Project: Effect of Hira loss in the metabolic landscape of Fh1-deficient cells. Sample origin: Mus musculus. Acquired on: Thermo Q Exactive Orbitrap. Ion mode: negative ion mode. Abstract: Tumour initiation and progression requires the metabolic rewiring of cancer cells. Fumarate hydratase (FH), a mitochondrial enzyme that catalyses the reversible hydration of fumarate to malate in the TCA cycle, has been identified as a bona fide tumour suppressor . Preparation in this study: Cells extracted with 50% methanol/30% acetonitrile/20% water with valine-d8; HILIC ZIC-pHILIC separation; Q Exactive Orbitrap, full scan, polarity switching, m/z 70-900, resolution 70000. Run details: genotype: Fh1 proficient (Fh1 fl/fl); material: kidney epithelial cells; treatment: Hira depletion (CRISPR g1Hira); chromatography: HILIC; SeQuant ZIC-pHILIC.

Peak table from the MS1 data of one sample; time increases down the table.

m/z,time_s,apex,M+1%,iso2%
78.919,325,2.1e5,-,-
256.087,325,1.4e5,-,-
233.078,326,2.5e5,-,-
225.077,329,2.3e5,-,-
116.080,329,1.9e5,-,-
283.078,330,1.7e5,-,-
213.186,330,1.0e5,-,-
97.030,330,9.0e4,-,-
116.075,332,2.0e5,-,-
382.208,332,1.1e5,-,-
154.948,333,3.9e5,-,-
342.135,333,2.2e5,-,-
96.978,333,1.4e5,-,-
327.160,333,1.0e5,-,-
261.114,333,9.4e4,-,-
292.017,333,8.4e4,-,-
343.064,334,4.9e5,16,-
235.954,334,4.7e5,-,-
290.038,334,3.3e5,-,-
206.047,334,2.9e5,-,-
296.074,334,2.4e5,-,-
118.076,334,1.2e5,-,-
298.088,334,9.3e4,-,-
344.151,334,9.2e4,-,-
167.054,334,9.0e4,-,-
315.003,334,8.6e4,-,-
232.925,336,3.4e5,-,-
208.935,336,2.1e5,-,-
174.955,336,1.8e5,-,-
143.046,336,1.2e5,-,-
117.069,336,1.2e5,-,-
206.067,337,1.9e5,-,-
355.099,337,1.4e5,-,-
144.067,337,1.3e5,-,-
210.932,337,8.4e4,-,-
173.958,338,2.2e5,-,-
313.932,338,2.1e5,-,-
175.073,338,1.9e5,-,-
211.062,338,1.8e5,-,-
325.157,338,1.5e5,-,-
208.994,338,1.3e5,-,-
125.900,338,1.2e5,-,-
210.077,338,1.0e5,-,-
116.068,339,2.2e5,-,-
116.068,339,1.7e5,-,-
286.971,339,1.2e5,-,-
304.982,340,1.3e5,-,-
94.038,340,9.2e4,-,-
123.116,341,2.2e5,-,-
239.112,341,1.9e5,-,-
312.973,341,1.6e5,-,-
278.985,341,9.4e4,-,-
270.099,343,1.0e5,-,-
144.030,345,2.0e5,-,-
105.019,346,9.0e5,-,-
125.900,347,1.1e5,-,-
250.037,348,1.4e5,-,-
126.020,348,1.2e5,-,-
219.186,348,8.6e4,-,-
106.041,351,9.1e4,-,-
219.165,351,8.6e4,-,-
171.078,353,1.8e5,-,-
362.150,353,1.2e5,-,-
242.081,354,3.5e5,-,-
214.057,354,1.2e5,-,-
187.061,355,3.8e5,-,-
321.167,357,1.9e5,-,-
149.046,357,8.4e4,-,-
311.116,358,4.0e5,14,-
333.013,358,3.7e5,13,-
265.074,358,3.4e5,11,-
255.035,358,2.1e5,-,-
164.036,358,1.9e5,-,-
170.102,358,1.7e5,-,-
264.078,358,9.6e4,-,-
199.062,359,4.6e5,-,-
266.125,359,3.7e5,12,-
201.077,359,3.1e5,-,-
203.057,359,1.2e5,-,-
216.100,359,1.1e5,-,-
118.051,360,2.9e5,-,-
145.062,360,1.4e5,-,-
332.017,360,9.7e4,-,-
262.145,360,9.6e4,-,-
125.900,360,8.7e4,-,-
310.120,360,8.3e4,-,-
80.917,361,8.4e5,-,-
232.986,364,4.0e5,-,-
377.143,364,3.3e5,-,-
325.145,364,2.0e5,-,-
230.988,365,3.9e5,-,-
200.024,365,2.2e5,-,-
288.022,366,3.5e5,-,-
115.053,366,8.8e4,-,-
93.035,367,1.0e6,-,-
105.019,367,9.6e5,-,-
103.999,367,6.8e5,-,-
142.917,367,5.7e5,-,-
142.051,367,2.2e5,-,-
240.144,368,1.6e5,-,-
114.059,369,9.6e4,-,-
295.084,369,9.1e4,-,-
463.128,372,3.8e5,-,-
140.920,373,9.3e5,-,-
461.131,373,3.6e5,-,-
300.009,373,1.1e5,-,-
106.041,374,1.8e5,-,-
83.025,374,1.3e5,-,-
130.096,374,9.2e4,-,-
266.741,376,6.0e5,-,-
80.965,376,3.1e5,-,-
331.862,376,1.1e5,-,-
464.132,376,9.2e4,-,-
219.165,376,8.6e4,-,-
270.739,378,2.3e5,-,-
292.005,378,2.2e5,-,-
87.045,379,1.1e6,6,-
140.920,379,1.1e6,-,-
138.020,379,9.0e5,-,-
103.999,379,6.3e5,-,-
169.850,379,5.9e5,-,-
167.852,379,4.5e5,-,-
171.848,379,1.7e5,-,-
219.187,379,9.5e4,-,-
268.740,380,5.8e5,-,-
222.765,380,4.2e5,-,-
290.007,380,2.3e5,-,-
333.860,380,1.0e5,-,-
312.852,380,8.4e4,-,-
304.681,381,3.4e5,-,-
253.884,381,2.9e5,-,-
264.743,381,2.4e5,-,-
462.134,381,8.7e4,-,-
116.072,382,1.0e6,-,-
303.682,382,3.5e5,-,-
224.763,382,3.4e5,-,-
255.882,382,3.0e5,-,-
302.683,382,2.7e5,-,-
301.684,382,2.7e5,-,-
306.679,382,2.6e5,-,-
305.680,382,2.1e5,-,-
308.677,382,1.1e5,-,-
299.686,382,9.8e4,-,-
220.767,383,1.8e5,-,-
123.057,383,1.4e5,-,-
167.054,386,1.1e5,-,-
332.860,387,7.1e5,-,-
330.862,387,6.6e5,-,-
260.731,387,1.7e5,-,-
258.733,387,1.6e5,-,-
125.900,387,1.4e5,-,-
302.008,387,9.3e4,-,-
262.729,387,9.2e4,-,-
375.101,387,8.4e4,-,-
123.902,388,3.8e5,-,-
256.880,388,2.1e5,-,-
373.103,388,9.6e4,-,-
314.849,388,8.8e4,-,-
166.047,388,8.8e4,-,-
98.967,389,4.2e5,-,-
257.734,389,1.4e5,-,-
259.732,389,1.3e5,-,-
178.816,390,3.7e5,-,-
176.818,390,2.3e5,-,-
214.784,390,1.6e5,-,-
74.991,390,1.3e5,-,-
212.786,390,1.2e5,-,-
219.187,390,8.6e4,-,-
129.092,392,9.6e5,-,-
213.784,392,2.7e5,-,-
76.970,392,2.1e5,-,-
215.782,392,1.9e5,-,-
211.787,392,1.6e5,-,-
216.781,392,1.6e5,-,-
180.813,392,1.5e5,-,-
224.013,393,1.3e5,-,-
132.868,394,8.7e5,-,-
503.208,395,9.8e4,-,-
93.035,396,1.1e6,-,-
103.999,396,6.7e5,-,-
224.791,396,1.6e5,-,-
197.808,396,9.6e4,-,-
169.834,397,9.6e5,-,-
167.837,397,7.6e5,-,-
222.792,397,1.8e5,-,-
220.793,397,1.6e5,-,-
127.026,397,1.5e5,-,-
199.134,397,9.0e4,-,-
175.061,397,9.0e4,-,-
154.037,399,8.3e5,-,-
168.837,399,2.5e5,-,-
172.830,399,2.3e5,-,-
130.957,400,1.5e5,-,-
210.077,400,9.1e4,-,-
171.832,401,4.5e5,-,-
173.829,401,1.6e5,-,-
242.104,401,1.4e5,-,-
194.119,401,1.4e5,-,-
79.956,401,1.0e5,-,-
418.172,401,8.5e4,-,-
